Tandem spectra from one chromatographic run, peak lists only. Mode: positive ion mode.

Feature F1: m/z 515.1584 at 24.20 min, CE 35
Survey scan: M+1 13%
ProductMz:
471.083 429.202 267.156 309.051 411.146 497.202 327.104
abundance:
9999 1916 765 403 286 206 205

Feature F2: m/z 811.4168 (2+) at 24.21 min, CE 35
ProductMz:
736.342 737.063 680.138 788.068 1164.617 722.626 1165.539 666.565 1065.441 665.851
abundance:
9999 9926 7851 2766 2585 2107 1721 1487 1322 1133

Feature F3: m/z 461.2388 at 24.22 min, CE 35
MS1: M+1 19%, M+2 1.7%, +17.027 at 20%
ProductMz:
177.131 213.231 442.996 195.218 249.135 442.380 425.099 231.097 187.177 370.276
abundance:
9999 9301 7128 6137 2656 1395 1011 581 561 457

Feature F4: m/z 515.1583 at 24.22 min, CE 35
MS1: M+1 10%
ProductMz:
471.086 429.107 267.091 309.096 411.127
abundance:
9999 1832 763 464 269

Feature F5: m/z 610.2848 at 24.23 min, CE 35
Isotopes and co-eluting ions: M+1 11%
ProductMz:
448.186 397.224 449.210 398.267 577.302 195.167 436.270 368.289 578.291 365.178
abundance:
9999 9286 2558 2461 2121 1471 1088 1086 1020 957

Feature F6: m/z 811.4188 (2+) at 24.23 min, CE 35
ProductMz:
736.590 680.122 788.083 737.575 1164.589 666.110 1165.571 801.722 1221.602 793.120
abundance:
9999 4572 1665 1658 1545 1250 1047 799 787 780

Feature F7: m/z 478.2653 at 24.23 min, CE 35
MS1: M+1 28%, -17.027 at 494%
ProductMz:
460.147 461.129 390.320 177.224 424.991 387.999 248.976 438.116 397.072 450.330
abundance:
9999 4426 4045 3525 3327 3130 3008 2763 2575 2544

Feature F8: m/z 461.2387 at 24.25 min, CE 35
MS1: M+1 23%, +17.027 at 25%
ProductMz:
213.159 442.826 195.090 249.044 231.009 424.975 407.285 442.219 430.100 399.081
abundance:
9999 7367 5165 4060 2145 1992 1535 804 629 458

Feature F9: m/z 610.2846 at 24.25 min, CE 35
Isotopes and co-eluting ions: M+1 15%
ProductMz:
397.268 448.186 398.239 449.230 577.313 195.097 365.226 436.136 368.206 578.377
abundance:
9999 9696 2964 2435 1921 1329 1213 1177 1146 1067

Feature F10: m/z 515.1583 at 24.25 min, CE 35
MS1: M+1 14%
ProductMz:
471.077 429.074 267.111 309.111 411.116
abundance:
9999 2010 857 378 353

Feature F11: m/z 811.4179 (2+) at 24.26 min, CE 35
ProductMz:
736.594 680.507 679.852 737.501 788.083 1164.554 722.739 1165.552 1065.570 665.855
abundance:
9999 3139 2436 2068 2052 1639 1474 1186 846 768

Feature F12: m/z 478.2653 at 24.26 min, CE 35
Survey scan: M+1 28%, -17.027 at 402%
ProductMz:
459.922 460.811 389.749 397.421 424.654 469.149 432.182 230.268 437.359 195.148
abundance:
9999 4802 3545 2663 1921 1642 1473 1466 1439 1433

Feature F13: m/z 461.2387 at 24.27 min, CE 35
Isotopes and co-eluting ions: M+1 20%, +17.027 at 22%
ProductMz:
213.163 177.213 442.980 195.157 442.357 249.023 429.992 230.995 444.885 425.206
abundance:
9999 9828 8437 5283 2469 2303 1952 1350 1149 812

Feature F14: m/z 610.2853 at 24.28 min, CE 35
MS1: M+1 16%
ProductMz:
397.253 448.177 398.247 449.197 577.248 436.077 195.082 365.232 368.249 578.295
abundance:
9999 9569 2470 2442 2353 1623 1350 1192 1004 950

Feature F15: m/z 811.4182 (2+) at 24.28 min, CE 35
ProductMz:
736.618 680.096 737.527 788.121 1164.554 666.093 722.681 1165.556 681.024 793.592
abundance:
9999 4499 1920 1910 1677 1333 1274 1197 1125 732

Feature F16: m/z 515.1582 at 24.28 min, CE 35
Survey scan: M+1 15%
ProductMz:
471.113 429.176 267.104 309.192 411.084 326.993 497.014
abundance:
9999 2551 1052 383 291 224 213

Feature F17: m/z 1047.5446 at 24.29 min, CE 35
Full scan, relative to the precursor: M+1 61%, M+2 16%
ProductMz:
415.330 884.528 397.231 723.223 577.211 885.334 739.237 883.846 879.301 769.472
abundance:
9999 6181 3779 2403 2207 2004 1231 1119 1080 893

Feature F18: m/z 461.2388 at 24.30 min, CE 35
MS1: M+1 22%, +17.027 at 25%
ProductMz:
443.016 213.181 177.231 429.869 195.076 442.380 445.073 248.961 417.207 427.965
abundance:
9999 5024 4577 2629 2268 2175 1925 1260 1208 1203

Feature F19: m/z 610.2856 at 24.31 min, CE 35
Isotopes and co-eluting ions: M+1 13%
ProductMz:
448.228 397.236 398.242 449.327 577.302 436.196 195.081 365.183 368.168 578.235
abundance:
9999 9643 3147 2539 2059 1603 1444 1376 994 964

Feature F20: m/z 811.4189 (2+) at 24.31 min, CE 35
ProductMz:
737.082 736.312 680.122 788.080 1164.455 722.678 1165.562 681.009 1065.552 801.818
abundance:
9999 7953 6904 2978 2062 1686 1603 1226 1139 1110

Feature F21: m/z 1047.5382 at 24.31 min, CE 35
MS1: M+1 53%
ProductMz:
415.268 577.352 884.633 883.633 397.310 1011.341 982.591 507.303 983.212 379.344
abundance:
9999 4199 3745 2832 2372 1396 1279 965 933 897

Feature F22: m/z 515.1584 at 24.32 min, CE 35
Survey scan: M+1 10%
ProductMz:
471.074 429.065 267.097 309.087 411.138 497.022 327.193
abundance:
9999 3823 1395 356 268 250 207

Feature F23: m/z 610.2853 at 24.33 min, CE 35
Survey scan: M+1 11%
ProductMz:
397.259 448.208 577.292 398.287 449.229 195.186 436.089 365.274 368.176 578.302
abundance:
9999 9799 2289 2269 2160 1444 1329 1236 1222 909

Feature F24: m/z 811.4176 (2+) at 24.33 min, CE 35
ProductMz:
736.577 680.086 737.480 1164.541 787.884 666.021 680.976 1165.573 788.509 722.329
abundance:
9999 4987 1968 1695 1288 1282 1077 1009 898 813

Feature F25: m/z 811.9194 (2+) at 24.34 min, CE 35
ProductMz:
736.971 680.316 1165.546 788.355 722.884 737.947 681.084 666.607 789.025 793.948
abundance:
9999 4099 1350 1322 1178 1102 1078 882 796 676

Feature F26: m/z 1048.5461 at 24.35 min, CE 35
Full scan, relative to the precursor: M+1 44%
ProductMz:
416.266 415.259 578.606 940.463 885.337 758.368 884.200 638.956 540.094 809.176
abundance:
9999 5488 5341 4692 2810 2408 2376 2157 2138 2123

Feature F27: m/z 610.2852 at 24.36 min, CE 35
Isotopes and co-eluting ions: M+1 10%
ProductMz:
397.284 448.195 398.271 449.229 577.283 195.117 436.116 365.260 368.177 578.297
abundance:
9999 9755 2788 2607 2057 1462 1280 1054 951 756

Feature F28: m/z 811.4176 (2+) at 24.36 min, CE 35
ProductMz:
736.362 737.063 680.108 788.144 1164.569 666.078 722.679 1165.586 793.232 1065.573
abundance:
9999 8363 7924 2549 2395 2263 2051 1390 1285 1256

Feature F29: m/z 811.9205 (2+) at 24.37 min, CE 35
ProductMz:
736.826 680.385 737.557 788.560 1165.511 666.219 802.346 722.788 1164.486 793.652
abundance:
9999 6225 3051 2212 1876 1239 1144 1131 973 954

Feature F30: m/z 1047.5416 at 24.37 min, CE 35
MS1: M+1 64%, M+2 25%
ProductMz:
415.500 884.925 1024.823 665.231 577.457 838.004 469.328 723.419 801.462 865.436
abundance:
9999 4929 4638 2186 2138 1749 1711 1612 1509 1492

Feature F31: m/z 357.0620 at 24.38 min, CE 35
ProductMz:
339.081 341.047 325.044
abundance:
9999 1483 1181

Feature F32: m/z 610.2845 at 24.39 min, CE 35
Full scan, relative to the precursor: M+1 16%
ProductMz:
448.187 397.247 398.344 577.316 449.227 436.105 195.126 365.229 368.175 578.395
abundance:
9999 9306 2622 2154 2084 1477 1444 1216 1169 732

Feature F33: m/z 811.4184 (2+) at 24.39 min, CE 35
ProductMz:
737.035 736.311 680.523 679.792 1164.550 722.631 666.093 788.588 787.853 1165.610
abundance:
9999 9472 4604 3967 2644 2311 2242 1793 1589 1562

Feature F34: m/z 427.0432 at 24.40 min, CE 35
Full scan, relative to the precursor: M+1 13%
ProductMz:
410.957 395.066 412.068 408.278 409.185 278.031 396.369 383.088 403.479 264.950
abundance:
9999 3293 1388 1280 1016 890 640 470 391 376

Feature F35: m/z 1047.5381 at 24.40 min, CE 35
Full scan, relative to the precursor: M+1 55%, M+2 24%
ProductMz:
415.264 884.421 1008.159 885.266 837.742 983.599 791.898 912.113 397.077 485.244
abundance:
9999 6225 4411 3383 3086 2563 2539 2062 1979 1747

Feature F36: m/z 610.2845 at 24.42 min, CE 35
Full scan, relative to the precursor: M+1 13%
ProductMz:
448.206 397.234 398.205 449.193 577.293 436.192 368.185 195.038 365.237 236.232
abundance:
9999 9638 2700 2259 2257 1432 1360 1333 1246 815

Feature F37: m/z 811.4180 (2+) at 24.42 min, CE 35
ProductMz:
736.602 680.076 737.505 788.091 1164.545 722.646 666.112 681.038 1165.561 793.270
abundance:
9999 4699 2021 1802 1529 1372 1094 1044 1009 841

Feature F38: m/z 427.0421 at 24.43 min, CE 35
ProductMz:
411.071 395.039 410.307 412.021 278.168 409.152 383.151 396.118 380.941 408.189
abundance:
9999 1399 1149 981 894 771 509 448 387 317

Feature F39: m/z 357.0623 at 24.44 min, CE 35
ProductMz:
339.089 341.041 325.036
abundance:
9999 1349 923

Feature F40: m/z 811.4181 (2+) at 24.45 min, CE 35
ProductMz:
736.578 680.047 737.511 1164.577 666.084 722.668 788.534 1165.580 680.997 787.832
abundance:
9999 4768 1955 1645 1255 1169 1108 1103 1039 893

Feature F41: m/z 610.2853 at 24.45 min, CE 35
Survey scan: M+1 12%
ProductMz:
448.174 397.203 398.220 449.283 577.261 195.036 436.190 365.217 368.251 578.307
abundance:
9999 9730 2722 2419 2303 1463 1452 1334 1050 989

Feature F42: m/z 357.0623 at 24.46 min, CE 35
ProductMz:
339.108 341.017 325.074
abundance:
9999 1346 1069

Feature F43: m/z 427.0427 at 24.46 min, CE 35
ProductMz:
410.951 278.053 395.122 412.029 409.091 408.219 383.279 381.033 341.114 396.412
abundance:
9999 943 860 820 619 612 451 441 337 337

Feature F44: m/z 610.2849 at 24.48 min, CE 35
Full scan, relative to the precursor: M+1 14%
ProductMz:
448.225 397.219 398.214 577.324 449.245 195.135 365.200 436.134 368.220 236.156
abundance:
9999 9394 2342 2280 2193 1341 1240 1212 1055 861

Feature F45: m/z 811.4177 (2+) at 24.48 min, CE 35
ProductMz:
736.576 679.868 680.526 737.501 1164.577 722.607 788.568 1165.576 793.240 787.820
abundance:
9999 3286 2851 2046 1759 1208 1096 1056 924 843

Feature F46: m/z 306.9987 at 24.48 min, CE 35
ProductMz:
265.909 261.228
abundance:
9999 337

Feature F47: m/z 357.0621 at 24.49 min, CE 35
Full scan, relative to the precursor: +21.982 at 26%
ProductMz:
339.071 341.069 325.003
abundance:
9999 1509 984

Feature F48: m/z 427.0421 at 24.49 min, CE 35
ProductMz:
410.899 383.012 278.108 409.021 411.874 265.082 395.118 391.205 385.664 396.228
abundance:
9999 954 815 776 768 500 478 389 378 266

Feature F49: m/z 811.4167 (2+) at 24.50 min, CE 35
ProductMz:
736.376 737.056 680.075 1164.530 788.558 1165.617 722.581 681.000 787.810 793.249
abundance:
9999 8534 7543 2773 2014 1752 1714 1625 1611 1120

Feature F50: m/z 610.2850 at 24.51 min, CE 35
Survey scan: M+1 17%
ProductMz:
448.176 397.263 398.352 577.270 449.209 195.076 436.097 365.267 368.159 578.266
abundance:
9999 8632 2281 2143 2049 1323 1266 983 961 923

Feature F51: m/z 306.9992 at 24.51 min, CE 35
ProductMz:
265.854 261.032 283.211 283.897 288.104
abundance:
9999 533 322 239 224

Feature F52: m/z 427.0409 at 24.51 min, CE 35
ProductMz:
410.933 278.136 265.099 394.821 411.917 382.992 279.098 409.181 396.058 380.994
abundance:
9999 947 663 583 576 460 424 406 371 334

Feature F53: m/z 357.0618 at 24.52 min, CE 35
ProductMz:
339.045 341.098 325.040
abundance:
9999 1224 939

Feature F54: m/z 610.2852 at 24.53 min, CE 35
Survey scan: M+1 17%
ProductMz:
448.231 397.215 398.278 449.219 577.295 436.176 195.118 578.339 368.193 365.176
abundance:
9999 8915 3100 2873 1808 1518 1316 1016 992 958

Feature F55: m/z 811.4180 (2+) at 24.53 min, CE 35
ProductMz:
736.599 680.465 679.764 788.116 1164.588 737.577 722.603 666.064 1165.583 1065.481
abundance:
9999 2688 2331 1795 1608 1272 1194 1070 901 804

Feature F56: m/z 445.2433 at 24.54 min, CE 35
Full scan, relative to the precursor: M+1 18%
ProductMz:
429.013 427.089 401.383 429.961 385.147 413.121 340.988 431.067 391.062 421.135
abundance:
9999 2314 1442 1208 1150 845 826 756 610 602

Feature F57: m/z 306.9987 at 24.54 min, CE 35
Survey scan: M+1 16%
ProductMz:
265.858 261.105 289.280
abundance:
9999 491 288

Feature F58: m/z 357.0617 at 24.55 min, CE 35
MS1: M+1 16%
ProductMz:
339.020 340.960 325.115
abundance:
9999 1477 1160

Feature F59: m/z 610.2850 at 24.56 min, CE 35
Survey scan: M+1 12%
ProductMz:
448.186 397.279 398.293 449.207 577.291 436.110 195.115 368.163 365.245 578.350
abundance:
9999 9574 2353 2270 1947 1424 1340 1034 949 839

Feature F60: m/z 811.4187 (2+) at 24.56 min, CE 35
ProductMz:
736.595 680.071 737.485 788.124 1164.549 680.933 722.592 1165.515 793.548 1221.554
abundance:
9999 4643 1805 1639 1594 1088 1085 934 709 696

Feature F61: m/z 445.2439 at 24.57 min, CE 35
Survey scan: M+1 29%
ProductMz:
428.897 427.093 430.039 341.178 413.445 401.353 418.165 417.272 355.196 399.041
abundance:
9999 3696 2075 1628 1246 782 669 645 613 513

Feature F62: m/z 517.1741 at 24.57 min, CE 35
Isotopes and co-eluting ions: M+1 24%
ProductMz:
473.105 431.210 413.062 311.156
abundance:
9999 1296 485 331

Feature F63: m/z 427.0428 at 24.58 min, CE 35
ProductMz:
410.944 409.066 395.031 265.115 412.073 278.103 396.043 408.008 345.135 367.063
abundance:
9999 1279 1242 1068 846 806 363 338 334 269

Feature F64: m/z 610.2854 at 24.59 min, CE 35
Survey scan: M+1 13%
ProductMz:
448.216 397.231 449.236 398.300 577.300 578.286 368.140 436.221 195.076 365.251
abundance:
9999 8642 3188 2861 1842 1232 1196 1164 1135 948

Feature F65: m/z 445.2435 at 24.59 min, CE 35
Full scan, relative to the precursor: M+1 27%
ProductMz:
429.032 401.300 385.036 359.014 428.402 426.487 403.451 341.056 430.026 371.099
abundance:
9999 1965 1633 1356 1344 1339 1244 1147 1112 970

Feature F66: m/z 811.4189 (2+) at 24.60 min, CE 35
ProductMz:
736.554 680.072 737.484 788.166 1164.562 666.115 1165.561 681.054 793.213 723.097
abundance:
9999 4758 1803 1797 1682 1222 1195 1147 980 904

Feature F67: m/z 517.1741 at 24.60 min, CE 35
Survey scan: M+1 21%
ProductMz:
473.131 431.138 412.971 311.162
abundance:
9999 1333 492 376

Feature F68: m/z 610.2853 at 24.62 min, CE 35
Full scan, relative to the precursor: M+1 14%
ProductMz:
397.242 448.164 398.320 449.207 577.249 436.201 195.107 368.190 365.225 578.304
abundance:
9999 9779 3425 2807 2695 1589 1518 1212 1203 829

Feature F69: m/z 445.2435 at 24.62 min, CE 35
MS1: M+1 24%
ProductMz:
429.064 427.231 413.102 341.185 346.997 429.972 436.003 407.226 400.901 385.008
abundance:
9999 1656 1380 1238 1100 952 945 843 767 742

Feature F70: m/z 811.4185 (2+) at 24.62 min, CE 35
ProductMz:
736.559 680.084 737.548 1164.629 788.152 666.522 1165.584 793.169 681.006 723.148
abundance:
9999 4956 1721 1645 1642 994 915 899 886 795

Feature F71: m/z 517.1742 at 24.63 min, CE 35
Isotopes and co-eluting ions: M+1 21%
ProductMz:
473.123 431.183 413.141 311.131
abundance:
9999 1302 387 305

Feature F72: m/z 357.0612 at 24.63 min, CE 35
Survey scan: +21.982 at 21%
ProductMz:
339.052 340.952 325.120
abundance:
9999 1396 942

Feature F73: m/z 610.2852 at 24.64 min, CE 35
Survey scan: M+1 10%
ProductMz:
397.268 448.232 577.271 398.332 449.348 436.024 195.137 365.239 368.132 578.359
abundance:
9999 9389 2488 2479 2145 1485 1457 1163 941 765

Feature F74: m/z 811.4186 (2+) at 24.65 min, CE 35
ProductMz:
736.602 680.545 679.840 737.467 1164.545 722.626 666.043 787.868 1165.544 788.520
abundance:
9999 3034 2385 1898 1618 1477 1338 1233 1023 970

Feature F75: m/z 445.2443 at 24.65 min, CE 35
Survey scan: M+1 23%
ProductMz:
428.941 426.778 401.072 427.398 429.982 340.858 409.392 435.774 381.783 327.044
abundance:
9999 2766 2350 1876 1573 1432 1005 914 867 796

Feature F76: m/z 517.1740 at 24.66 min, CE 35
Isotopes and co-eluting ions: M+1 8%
ProductMz:
473.118 431.182 412.929 311.115
abundance:
9999 1869 618 240

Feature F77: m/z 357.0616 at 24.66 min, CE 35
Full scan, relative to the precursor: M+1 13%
ProductMz:
339.088 341.052 325.128
abundance:
9999 1417 1066

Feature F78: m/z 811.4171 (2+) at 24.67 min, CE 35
ProductMz:
737.021 736.284 680.553 679.808 788.148 1164.508 722.654 1165.570 665.867 793.164
abundance:
9999 9062 5122 4812 4148 2846 1651 1598 1482 1302

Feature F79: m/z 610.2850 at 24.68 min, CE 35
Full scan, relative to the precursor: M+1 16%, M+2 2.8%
ProductMz:
397.280 448.191 398.289 449.237 577.228 436.139 195.079 365.283 368.312 578.206
abundance:
9999 8935 2785 2519 1813 1603 1214 1203 1185 1041

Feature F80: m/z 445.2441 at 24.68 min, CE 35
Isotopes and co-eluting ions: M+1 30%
ProductMz:
428.969 426.948 429.984 340.756 396.925 431.144 408.678 403.657 293.115 435.772
abundance:
9999 2837 1465 1321 1084 841 661 656 570 551

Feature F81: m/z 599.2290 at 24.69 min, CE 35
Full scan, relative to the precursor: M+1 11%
ProductMz:
432.946 581.256 580.200 565.316 517.872 552.894 347.043 522.406 388.999 549.427
abundance:
9999 9652 6088 3689 3491 3405 3171 2727 2705 2383

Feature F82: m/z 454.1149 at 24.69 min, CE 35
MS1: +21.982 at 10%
ProductMz:
219.034 348.071 324.913 251.095 179.147 379.020 308.142 202.126 380.091
abundance:
9999 5644 4055 1119 966 947 916 800 716

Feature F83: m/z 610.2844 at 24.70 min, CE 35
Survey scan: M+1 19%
ProductMz:
448.167 397.232 449.175 398.236 577.256 195.054 436.126 365.169 368.269 578.213
abundance:
9999 9252 2408 2325 2253 1540 1332 1133 1070 680

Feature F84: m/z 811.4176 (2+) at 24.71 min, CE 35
ProductMz:
736.570 680.093 737.508 788.194 1164.504 666.088 722.683 1165.554 680.988 793.160
abundance:
9999 5126 1870 1723 1673 1393 1365 1071 879 691

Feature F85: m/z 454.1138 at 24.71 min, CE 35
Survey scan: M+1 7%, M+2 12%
ProductMz:
219.062 348.079 324.965 308.154 251.154 179.107 202.108 378.952 380.039 162.116
abundance:
9999 5478 4050 1086 1021 973 900 743 540 221

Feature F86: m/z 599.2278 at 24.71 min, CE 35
ProductMz:
580.370 581.202 432.881 508.727 567.293 568.517 557.915 478.304 574.180 518.846
abundance:
9999 7719 5068 4638 3872 3708 3603 2514 2403 2328

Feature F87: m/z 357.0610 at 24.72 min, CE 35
ProductMz:
339.039 340.932 325.053
abundance:
9999 1394 869

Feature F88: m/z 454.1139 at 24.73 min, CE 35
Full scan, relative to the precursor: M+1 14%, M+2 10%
ProductMz:
219.054 348.041 324.973 251.070 308.174 179.110 202.031 378.934 380.132 162.163
abundance:
9999 5756 3828 1244 1143 840 685 637 568 236

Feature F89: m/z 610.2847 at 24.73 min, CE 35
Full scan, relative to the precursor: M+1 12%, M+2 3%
ProductMz:
448.232 397.227 398.275 449.213 577.300 436.191 195.122 365.294 368.215 578.339
abundance:
9999 8876 2539 2237 1937 1468 1368 971 935 755

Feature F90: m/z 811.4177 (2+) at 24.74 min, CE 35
ProductMz:
736.325 736.999 680.536 679.772 788.071 1164.554 1165.544 722.697 666.613 665.855
abundance:
9999 9550 5048 4831 3203 3012 2202 2026 1726 1593

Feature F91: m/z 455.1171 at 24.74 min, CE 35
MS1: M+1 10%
ProductMz:
219.113 220.081 349.101 348.068 325.956 324.930 379.990 308.077 251.090 202.070
abundance:
9999 6166 5688 4113 3545 3376 1233 1088 1018 972

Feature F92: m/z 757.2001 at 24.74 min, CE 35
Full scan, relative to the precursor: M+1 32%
ProductMz:
287.114 559.129 585.515 738.594 594.689 712.094 517.146 739.541 651.528 440.095
abundance:
9999 9872 8500 6327 5834 3452 3274 3147 2456 2387

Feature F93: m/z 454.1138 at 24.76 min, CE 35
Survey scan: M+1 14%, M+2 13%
ProductMz:
219.052 348.059 324.911 308.151 251.021 179.129 378.946 202.074 380.140 162.107
abundance:
9999 5761 4079 965 918 860 801 779 639 224

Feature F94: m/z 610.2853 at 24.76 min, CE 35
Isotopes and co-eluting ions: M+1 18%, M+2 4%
ProductMz:
448.158 397.257 398.344 449.175 577.276 436.142 195.099 365.183 368.261 236.222
abundance:
9999 9398 2549 2191 2064 1446 1413 1135 926 814

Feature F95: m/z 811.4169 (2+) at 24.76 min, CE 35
ProductMz:
736.593 680.102 788.181 737.566 1164.539 666.059 722.625 1165.548 680.990 1221.551
abundance:
9999 4187 1830 1723 1660 1193 1014 975 921 695

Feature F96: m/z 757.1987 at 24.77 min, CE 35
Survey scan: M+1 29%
ProductMz:
738.842 558.861 594.417 734.334 287.151 595.212 747.538 743.883 585.806 449.076
abundance:
9999 9711 9203 5029 4863 4472 4389 4387 3945 3715

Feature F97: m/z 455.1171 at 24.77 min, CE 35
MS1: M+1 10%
ProductMz:
219.096 348.084 324.915 220.138 349.212 308.139 251.096 179.082 202.103 325.995
abundance:
9999 5405 4443 1257 1194 1131 888 862 773 746

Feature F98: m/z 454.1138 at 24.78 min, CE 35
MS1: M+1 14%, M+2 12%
ProductMz:
219.119 348.185 324.986 251.084 179.095 308.163 202.094 378.977 380.112 162.094
abundance:
9999 6078 4021 1077 994 962 895 854 586 297

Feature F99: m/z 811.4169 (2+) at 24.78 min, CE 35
ProductMz:
736.540 680.511 679.806 788.126 1164.565 737.494 722.665 666.056 1165.562 1065.467
abundance:
9999 3032 2710 2036 1830 1809 1300 1230 829 760

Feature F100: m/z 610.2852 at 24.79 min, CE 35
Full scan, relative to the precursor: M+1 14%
ProductMz:
397.244 448.140 398.220 449.237 577.293 436.219 195.128 365.250 368.225 578.344
abundance:
9999 9911 2644 2245 2229 1327 1318 1207 1047 835

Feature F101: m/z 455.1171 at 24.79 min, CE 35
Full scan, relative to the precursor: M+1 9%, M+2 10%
ProductMz:
219.086 348.130 220.054 324.934 349.144 326.046 251.054 179.010 308.054 380.017
abundance:
9999 4819 4196 3903 3491 2202 1020 962 950 915

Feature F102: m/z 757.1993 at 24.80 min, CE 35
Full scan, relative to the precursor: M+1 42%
ProductMz:
559.190 585.328 739.486 595.331 696.019 287.005 309.023 738.453 675.523 594.497
abundance:
9999 1842 1800 1723 1682 1556 1319 1251 1156 1056

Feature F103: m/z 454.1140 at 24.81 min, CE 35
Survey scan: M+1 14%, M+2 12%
ProductMz:
219.074 348.121 324.951 251.106 308.118 179.017 202.044 379.009 380.157 162.142
abundance:
9999 5371 3808 1207 1091 792 724 709 594 238

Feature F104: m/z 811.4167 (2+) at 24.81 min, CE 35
ProductMz:
736.603 680.063 737.478 1164.579 788.094 722.685 1165.565 680.920 666.537 1065.500
abundance:
9999 4499 2452 1649 1462 1271 1115 872 736 716

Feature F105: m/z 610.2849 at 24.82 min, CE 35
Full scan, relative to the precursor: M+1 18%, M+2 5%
ProductMz:
397.276 448.194 449.228 398.242 577.274 195.028 365.192 368.147 436.095 578.394
abundance:
9999 9628 2619 2556 2462 1337 1329 1282 1229 910

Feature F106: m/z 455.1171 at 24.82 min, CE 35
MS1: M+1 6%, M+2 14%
ProductMz:
219.124 348.134 324.922 349.092 220.187 308.137 325.942 251.126 179.043 380.021
abundance:
9999 4973 4611 2077 2047 1080 1063 1033 778 767

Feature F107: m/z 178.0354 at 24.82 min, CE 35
ProductMz:
146.082 157.071 159.967 135.968 145.177 150.125 165.886 88.118 136.998 121.154
abundance:
9999 2893 1932 1341 1105 946 665 640 553 236

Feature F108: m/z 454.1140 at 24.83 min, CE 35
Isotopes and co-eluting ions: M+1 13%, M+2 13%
ProductMz:
219.078 348.081 324.884 251.085 308.146 179.052 202.124 379.039 380.139 330.040
abundance:
9999 6083 4333 1113 1005 984 862 681 630 205

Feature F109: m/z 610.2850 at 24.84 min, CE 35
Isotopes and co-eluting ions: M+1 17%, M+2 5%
ProductMz:
448.169 397.236 398.227 449.235 577.220 436.149 195.127 365.227 578.278 368.174
abundance:
9999 9262 2961 2688 2336 1432 1417 1113 1009 967

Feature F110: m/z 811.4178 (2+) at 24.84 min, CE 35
ProductMz:
736.607 679.856 680.616 1164.532 737.568 722.730 788.778 666.069 793.282 787.836
abundance:
9999 2929 2898 1754 1706 1566 1473 1360 1136 1096

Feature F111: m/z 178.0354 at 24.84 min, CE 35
ProductMz:
146.135 157.057 168.815 160.088 145.187 150.157 88.099 136.121 148.963 147.970
abundance:
9999 3523 3227 2041 1993 1093 979 428 381 379

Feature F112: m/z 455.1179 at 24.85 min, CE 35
ProductMz:
219.124 324.876 348.121 220.111 349.216 325.956 308.129 251.097 380.021 378.975
abundance:
9999 4917 4914 2732 2302 1820 1064 875 841 767

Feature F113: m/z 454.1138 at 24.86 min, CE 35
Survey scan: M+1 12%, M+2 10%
ProductMz:
219.047 348.160 324.894 179.072 251.091 308.191 202.127 378.952 379.985 273.065
abundance:
9999 5737 3960 957 937 900 866 673 539 218

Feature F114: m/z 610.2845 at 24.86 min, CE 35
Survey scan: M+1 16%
ProductMz:
448.188 397.208 398.212 449.214 577.300 195.053 436.214 365.253 368.161 578.300
abundance:
9999 9066 2461 2407 2190 1411 1360 1083 945 849

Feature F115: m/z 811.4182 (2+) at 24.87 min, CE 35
ProductMz:
737.013 736.310 680.588 679.769 1164.569 788.613 1165.596 787.856 1065.538 1221.602
abundance:
9999 9374 4824 4206 3349 1977 1793 1648 1588 1312

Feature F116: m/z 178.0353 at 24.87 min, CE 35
ProductMz:
146.055 157.133 160.118 145.055 165.872 149.937 136.978 133.172 121.064 162.947
abundance:
9999 3152 1636 1048 863 691 652 607 441 348

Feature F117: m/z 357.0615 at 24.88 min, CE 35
ProductMz:
339.008 340.967 325.016
abundance:
9999 1355 1137

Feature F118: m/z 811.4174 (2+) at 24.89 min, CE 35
ProductMz:
737.032 736.294 679.760 680.525 1164.548 788.113 722.655 1165.541 666.093 1065.524
abundance:
9999 9979 4316 4243 2369 2359 2065 1722 1672 1182

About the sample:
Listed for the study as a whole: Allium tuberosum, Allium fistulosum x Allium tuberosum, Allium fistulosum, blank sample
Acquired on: LTQ-FT (Thermo Fisher Scientific)
This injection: tissue: leaf; cultivar: Nakamidori; organism: Allium fistulosum x Allium tuberosum
Dataset: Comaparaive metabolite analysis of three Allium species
